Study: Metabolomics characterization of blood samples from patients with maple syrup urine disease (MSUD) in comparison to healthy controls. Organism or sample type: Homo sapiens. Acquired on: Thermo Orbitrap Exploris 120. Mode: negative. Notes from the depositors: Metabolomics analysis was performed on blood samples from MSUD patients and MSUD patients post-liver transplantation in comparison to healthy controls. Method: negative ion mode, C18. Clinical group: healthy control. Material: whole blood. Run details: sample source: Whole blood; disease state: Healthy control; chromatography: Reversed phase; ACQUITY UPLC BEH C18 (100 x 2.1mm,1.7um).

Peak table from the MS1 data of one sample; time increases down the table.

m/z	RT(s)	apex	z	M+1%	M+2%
160.940	111	4.6e4	-	-	-
446.203	111	4.6e4	-	-	-
327.218	111	5.0e5	1	25	-
246.905	111	2.5e5	-	-	-
255.631	111	1.6e5	2	45	-
430.208	111	6.7e4	-	-	-
461.066	111	5.9e4	-	-	-
223.028	111	5.3e4	-	-	-
244.908	111	2.4e5	-	-	-
393.228	111	1.5e5	-	-	-
202.950	111	1.2e5	-	-	-
206.941	111	9.3e4	-	-	-
248.902	111	8.5e4	-	-	-
411.239	111	8.3e4	-	-	-
206.947	111	5.7e4	-	-	-
161.914	112	5.4e5	-	-	-
141.929	112	2.1e5	-	-	-
220.941	112	1.4e5	-	-	-
343.213	112	1.2e5	-	-	-
268.983	112	9.6e4	-	-	-
222.938	112	7.0e4	-	-	-
312.973	112	6.5e4	-	-	-
491.138	112	6.4e4	-	-	-
443.229	112	5.7e4	-	-	-
370.232	112	5.4e4	-	-	-
227.057	112	5.0e4	-	-	-
120.032	112	4.2e5	-	-	-
368.216	112	1.8e5	-	-	-
448.307	112	1.5e5	1	34	-
467.138	112	1.4e5	1	30	-
287.150	112	1.0e5	-	-	-
747.167	112	8.7e4	-	-	-
467.084	112	8.4e4	-	-	-
273.134	112	6.4e4	-	-	-
465.249	112	4.9e4	-	-	-
493.154	112	1.1e5	-	-	-
271.109	112	1.1e5	-	-	-
449.217	112	4.6e4	-	-	-
381.156	112	3.8e5	1	18	-
397.205	112	3.2e5	1	30	-
271.192	112	2.2e5	-	-	-
266.889	112	9.8e4	-	-	-
670.302	112	8.9e4	-	-	-
181.123	112	8.8e4	-	-	-
511.291	112	8.7e4	-	-	-
264.891	112	8.1e4	-	-	-
343.130	112	7.6e4	-	-	-
155.108	112	5.8e4	-	-	-
187.134	113	2.9e5	1	11	-
209.118	113	1.1e5	-	-	-
222.841	113	6.4e4	-	-	-
483.062	113	4.8e4	-	-	-
267.124	113	3.9e5	1	17	-
239.067	113	1.3e5	-	-	-
265.144	113	7.2e4	-	-	-
339.145	113	5.7e4	-	-	-
161.914	113	6.9e5	-	-	-
234.064	113	2.0e5	-	-	-
143.108	113	1.1e5	-	-	-
349.202	113	1.1e5	-	-	-
203.108	113	6.7e4	-	-	-
270.208	113	6.2e4	-	-	-
302.963	113	5.5e4	-	-	-
318.980	114	2.6e5	-	-	-
395.244	114	2.0e5	1	26	-
262.038	114	2.0e5	-	-	-
399.221	114	1.5e5	1	28	-
251.096	114	7.5e4	-	-	-
469.136	114	7.3e4	-	-	-
672.317	114	6.2e4	-	-	-
310.838	114	4.6e4	-	-	-
362.970	114	2.4e5	-	-	-
267.160	114	8.3e4	-	-	-
214.859	114	7.4e4	-	-	-
269.176	114	6.4e4	-	-	-
224.166	114	5.7e4	-	-	-
293.176	114	6.7e5	1	19	-
263.034	114	1.5e5	-	-	-
446.291	114	1.5e5	-	-	-
481.046	114	7.6e4	-	-	-
483.043	114	6.1e4	-	-	-
541.945	114	5.8e4	-	-	-
306.045	114	5.6e4	-	-	-
236.105	114	5.0e4	-	-	-
597.236	114	4.7e4	-	-	-
369.174	114	7.4e5	1	17	6
464.302	114	3.9e5	1	28	-
261.042	114	1.5e5	-	-	-
630.307	114	1.4e5	-	-	-
427.234	114	1.4e5	-	-	-
283.192	114	1.4e5	-	-	-
375.218	114	7.1e4	-	-	-
413.218	114	5.5e4	-	-	-
167.144	114	5.0e4	-	-	-
218.958	115	5.3e5	-	-	-
144.923	115	4.6e5	-	-	-
242.070	115	7.1e4	-	-	-
309.171	115	5.9e4	-	-	-
514.284	115	5.6e4	-	-	-
446.172	115	5.3e4	-	-	-
320.061	115	4.7e4	-	-	-
483.152	115	4.6e5	1	23	9
128.950	115	3.8e5	-	-	-
167.108	115	2.1e5	-	-	-
192.066	115	1.7e5	-	-	-
247.072	115	1.3e5	-	-	-
548.263	115	1.3e5	-	-	-
394.976	115	8.6e4	-	-	-
219.958	115	6.7e4	-	-	-
198.864	115	4.5e5	-	-	-
164.072	115	2.8e5	-	-	-
217.854	115	1.3e5	-	-	-
610.336	115	1.2e5	-	-	-
451.143	115	1.1e5	-	-	-
541.205	115	9.2e4	-	-	-
496.938	115	7.6e4	-	-	-
270.862	115	4.9e4	-	-	-
631.310	115	4.7e4	-	-	-
279.160	115	4.6e4	-	-	-
353.233	115	4.7e5	1	25	-
202.857	115	2.8e5	-	-	-
385.133	115	2.0e5	-	-	-
417.156	115	1.3e5	-	-	-
680.035	115	1.1e5	-	-	-
463.161	115	8.0e4	-	-	-
495.169	115	7.1e4	-	-	-
142.929	115	6.2e4	-	-	-
395.190	115	6.2e4	-	-	-
457.244	115	6.2e4	-	-	-
350.940	115	5.4e4	-	-	-
263.129	115	5.4e4	-	-	-
179.071	115	5.0e4	-	-	-
355.249	115	4.8e4	-	-	-
203.857	115	4.8e4	-	-	-
412.967	116	5.6e5	-	-	-
368.977	116	3.2e5	-	-	-
175.951	116	2.7e5	1	14	-
239.129	116	2.3e5	1	18	-
227.165	116	1.9e5	-	-	-
213.150	116	1.7e5	-	-	-
307.189	116	1.7e5	-	-	-
258.864	116	1.3e5	-	-	-
201.150	116	8.3e4	-	-	-
477.177	116	8.1e4	-	-	-
132.900	116	5.5e4	-	-	-
596.321	116	4.9e4	-	-	-
274.876	116	4.7e4	-	-	-
228.875	116	2.8e5	-	-	-
540.945	116	2.0e5	-	-	-
673.187	116	2.0e5	1	42	-
172.957	116	1.6e5	-	-	-
382.083	116	1.2e5	-	-	-
478.198	116	1.2e5	-	-	-
297.207	116	8.0e4	-	-	-
130.941	116	6.8e4	-	-	-
383.080	116	6.2e4	-	-	-
539.949	116	6.1e4	-	-	-
303.100	116	5.4e4	-	-	-
359.057	116	5.0e4	-	-	-
112.052	116	4.7e4	-	-	-
327.181	116	4.7e4	-	-	-
311.148	116	4.3e5	-	-	-
287.126	116	2.9e5	-	-	-
310.152	116	1.8e5	-	-	-
381.085	116	1.2e5	-	-	-
273.111	116	1.1e5	-	-	-
295.192	116	1.1e5	-	-	-
377.233	116	1.1e5	-	-	-
284.223	116	9.9e4	-	-	-
495.152	116	6.8e4	-	-	-
234.820	116	5.9e4	-	-	-
581.241	116	5.7e4	-	-	-
260.045	116	5.4e4	-	-	-
216.854	117	6.0e5	-	-	-
249.078	117	4.6e5	2	25	-
243.197	117	4.1e5	1	16	-
217.962	117	2.6e5	-	-	-
305.049	117	1.5e5	-	-	-
277.050	117	1.0e5	-	-	-
193.087	117	9.5e4	-	-	-
260.861	117	8.6e4	-	-	-
244.955	117	8.5e4	-	-	-
290.069	117	7.1e4	-	-	-
508.268	117	6.4e4	-	-	-
368.068	117	6.3e4	-	-	-
313.853	117	6.3e4	-	-	-
619.075	117	6.2e4	-	-	-
243.958	117	5.6e4	-	-	-
310.211	117	5.2e4	-	-	-
549.267	117	5.1e4	-	-	-
312.823	117	4.9e4	-	-	-
655.146	117	4.9e4	-	-	-
295.155	117	4.7e4	-	-	-
447.134	117	6.8e5	1	22	-
173.955	117	5.5e5	-	-	-
162.934	117	2.3e5	-	-	-
188.967	117	1.3e5	-	-	-
130.941	117	6.1e4	-	-	-
449.150	117	5.6e4	-	-	-
523.164	117	5.0e4	-	-	-
